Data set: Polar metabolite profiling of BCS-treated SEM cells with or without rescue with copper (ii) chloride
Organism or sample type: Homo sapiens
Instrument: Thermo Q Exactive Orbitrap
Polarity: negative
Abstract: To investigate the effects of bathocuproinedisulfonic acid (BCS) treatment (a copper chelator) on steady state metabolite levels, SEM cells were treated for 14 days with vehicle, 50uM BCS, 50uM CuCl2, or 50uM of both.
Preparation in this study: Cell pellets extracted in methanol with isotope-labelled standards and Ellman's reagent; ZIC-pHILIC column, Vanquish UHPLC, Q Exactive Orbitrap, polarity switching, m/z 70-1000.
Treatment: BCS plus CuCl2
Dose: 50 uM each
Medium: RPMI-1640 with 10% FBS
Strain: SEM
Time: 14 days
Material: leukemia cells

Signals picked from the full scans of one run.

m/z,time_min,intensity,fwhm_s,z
192.962,11.90,2.9e5,14,-
202.942,11.90,2.8e5,15,-
308.073,11.90,1.8e5,10,-
185.009,11.90,1.5e5,11,-
290.954,11.90,1.3e5,9,-
146.025,11.90,1.1e5,442,-
359.062,11.90,1.0e5,38,-
424.907,11.90,1.0e5,11,-
177.092,11.90,9.9e4,53,-
88.993,11.90,9.4e4,11,-
617.156,11.92,6.2e5,11,1
611.149,11.92,2.0e5,12,1
392.924,11.92,1.1e5,16,1
166.975,11.92,5.8e5,12,-
588.076,11.92,3.4e5,11,1
365.931,11.92,3.3e5,18,-
88.991,11.92,2.6e5,11,-
237.004,11.92,1.9e5,14,-
424.920,11.92,1.7e5,13,-
639.137,11.92,9.5e4,10,1
239.020,11.95,3.1e5,11,-
115.004,11.95,2.5e5,17,-
272.936,11.95,1.3e5,15,-
312.930,11.95,9.7e4,14,-
409.976,11.97,4.2e5,16,1
233.030,11.97,6.3e5,17,-
142.999,11.97,9.7e4,29,-
452.083,11.99,1.8e5,9,-
340.931,11.99,1.1e5,9,1
262.953,12.00,2.0e5,9,-
208.938,12.00,1.9e5,9,-
396.970,12.00,1.2e5,9,-
150.963,12.00,1.0e5,9,-
118.942,12.02,4.8e5,12,-
387.057,12.02,2.4e5,14,-
261.073,12.04,2.9e5,11,1
231.015,12.05,3.0e5,13,-
205.036,12.05,2.9e5,12,-
390.982,12.05,2.4e5,13,1
170.994,12.05,2.2e5,14,-
377.073,12.05,2.1e5,15,-
217.036,12.05,1.9e5,15,-
168.964,12.05,1.2e5,11,-
158.935,12.05,9.6e4,8,-
138.971,12.08,7.3e5,9,-
194.928,12.08,5.8e5,8,-
216.910,12.08,5.0e5,8,-
140.983,12.08,3.5e5,18,-
492.932,12.08,2.4e5,8,-
247.057,12.08,2.1e5,9,-
252.915,12.08,1.5e5,7,-
380.544,12.08,1.0e5,10,-
261.025,12.10,4.5e5,11,-
353.073,12.10,2.4e5,9,1
186.005,12.10,2.0e5,14,-
174.938,12.10,1.7e5,9,-
98.956,12.10,1.3e5,11,-
135.971,12.10,1.2e5,9,-
182.994,12.10,1.0e5,9,-
180.990,12.10,9.5e4,133,-
624.890,12.12,1.2e5,12,1
177.004,12.13,3.8e5,23,-
191.010,12.13,2.8e5,11,-
602.904,12.13,2.4e5,8,1
351.038,12.13,2.1e5,8,-
219.015,12.13,1.9e5,14,-
373.042,12.13,1.5e5,12,1
267.015,12.15,1.6e5,13,1
294.994,12.15,1.7e6,16,1
293.997,12.15,4.0e5,17,-
335.062,12.15,2.1e5,20,1
252.960,12.15,2.0e5,11,-
542.928,12.15,9.5e4,12,1
371.975,12.17,3.6e5,14,-
602.909,12.17,2.0e5,6,-
520.911,12.17,1.2e5,17,1
251.962,12.18,1.4e6,14,2
402.995,12.18,5.3e5,12,1
442.018,12.18,3.6e5,14,1
493.946,12.18,3.0e5,9,2
229.036,12.18,2.8e5,21,-
562.985,12.18,2.1e5,14,1
111.020,12.18,1.3e5,15,-
526.912,12.20,2.8e5,16,1
522.941,12.20,1.3e5,14,1
372.971,12.20,1.5e6,16,1
212.989,12.20,2.5e5,14,-
392.904,12.20,2.0e5,12,1
191.089,12.20,1.8e5,11,-
450.949,12.20,1.7e5,17,1
78.959,12.20,1.5e5,11,-
535.883,12.20,1.1e5,15,1
231.000,12.23,2.6e5,16,-
244.046,12.23,2.0e5,12,-
136.040,12.23,9.6e4,220,-
129.019,12.25,1.8e6,9,1
85.029,12.25,4.4e5,15,-
191.027,12.25,2.5e5,14,-
197.009,12.25,2.3e5,17,-
190.949,12.25,1.8e5,20,-
191.032,12.25,1.2e5,15,-
290.968,12.27,3.7e5,11,1
137.036,12.28,1.1e5,249,-
213.003,12.28,1.1e5,26,-
135.045,12.28,9.3e4,183,-
207.015,12.30,1.4e6,15,1
163.025,12.30,9.8e5,17,-
310.989,12.30,4.2e5,13,1
388.966,12.30,2.5e5,15,-
119.035,12.30,1.2e5,30,-
189.041,12.33,1.4e5,15,-
221.030,12.33,1.2e5,13,-
309.992,12.33,1.2e5,11,-
396.971,12.35,1.0e5,6,-
338.989,12.37,1.5e6,16,1
604.071,12.37,2.9e5,11,-
321.047,12.38,8.8e5,11,1
123.999,12.38,7.8e5,12,-
360.971,12.38,2.2e5,20,-
197.977,12.38,2.0e5,11,-
277.057,12.38,1.9e5,11,-
259.046,12.40,2.8e5,13,-
205.035,12.41,3.7e5,11,-
155.993,12.41,3.6e5,23,-
365.037,12.41,2.4e5,12,-
458.903,12.43,1.3e6,17,1
175.025,12.43,1.2e6,9,1
155.000,12.43,4.8e5,20,-
152.989,12.43,4.7e5,97,-
106.996,12.43,3.6e5,18,-
157.014,12.43,3.6e5,11,-
377.037,12.43,1.3e5,21,-
151.994,12.43,1.1e5,17,-
297.026,12.43,1.1e5,20,-
288.917,12.43,1.0e5,16,-
108.004,12.43,9.7e4,18,-
251.470,12.46,8.6e5,15,2
286.919,12.46,2.0e5,26,-
198.986,12.46,1.5e5,17,-
122.991,12.46,1.4e5,26,-
252.469,12.46,1.4e5,12,-
256.987,12.46,1.2e5,12,-
78.959,12.46,1.0e5,8,-
197.913,12.46,9.8e4,17,-
503.946,12.48,6.0e5,15,1
402.011,12.48,1.6e5,13,-
260.475,12.48,1.1e5,14,-
227.020,12.48,4.0e5,15,1
197.995,12.48,1.8e5,18,-
253.035,12.48,1.5e5,11,-
110.991,12.48,1.4e5,23,-
525.929,12.48,1.3e5,12,-
213.982,12.48,1.2e5,27,-
307.031,12.48,1.2e5,32,-
219.969,12.48,1.2e5,17,-
521.957,12.48,9.5e4,14,-
98.967,12.48,9.4e4,218,-
349.042,12.50,1.7e5,20,-
239.020,12.51,2.3e5,14,-
123.009,12.51,1.4e5,231,-
198.059,12.51,9.7e4,9,-
185.003,12.53,1.5e5,14,-
263.041,12.53,1.4e5,15,-
154.966,12.53,1.3e5,11,-
363.038,12.53,1.2e5,30,-
226.018,12.53,9.7e4,12,-
337.042,12.55,1.7e5,12,1
381.049,12.56,3.8e5,11,1
215.020,12.56,2.3e5,14,-
319.031,12.56,1.7e5,17,-
369.000,12.56,1.5e5,18,-
408.981,12.56,1.2e5,15,-
390.982,12.56,1.1e5,27,-
405.068,12.58,1.2e5,23,1
245.030,12.61,6.7e5,11,1
304.079,12.61,4.4e5,9,1
295.885,12.61,2.8e5,12,-
297.883,12.61,2.2e5,13,-
385.042,12.61,1.5e5,17,1
286.068,12.61,1.1e5,9,-
289.020,12.69,2.7e5,15,-
201.004,12.69,2.1e5,14,-
343.031,12.69,1.9e5,18,1
275.041,12.71,2.7e5,14,1
117.019,12.76,6.0e5,17,-
209.009,12.76,2.7e5,14,-
327.036,12.76,1.9e5,25,1
153.019,12.76,1.4e5,18,-
201.041,12.76,1.0e5,18,-
305.052,12.78,1.8e5,20,-
283.046,12.78,1.5e5,13,-
422.088,12.78,1.4e5,10,-
255.015,12.79,9.2e5,11,1
211.025,12.79,2.3e5,14,-
161.009,12.79,1.9e5,17,-
166.054,12.81,6.5e5,38,-
357.047,12.84,7.6e5,21,1
313.057,12.84,3.0e5,21,1
219.015,12.84,2.4e5,11,-
169.014,12.84,1.2e5,57,-
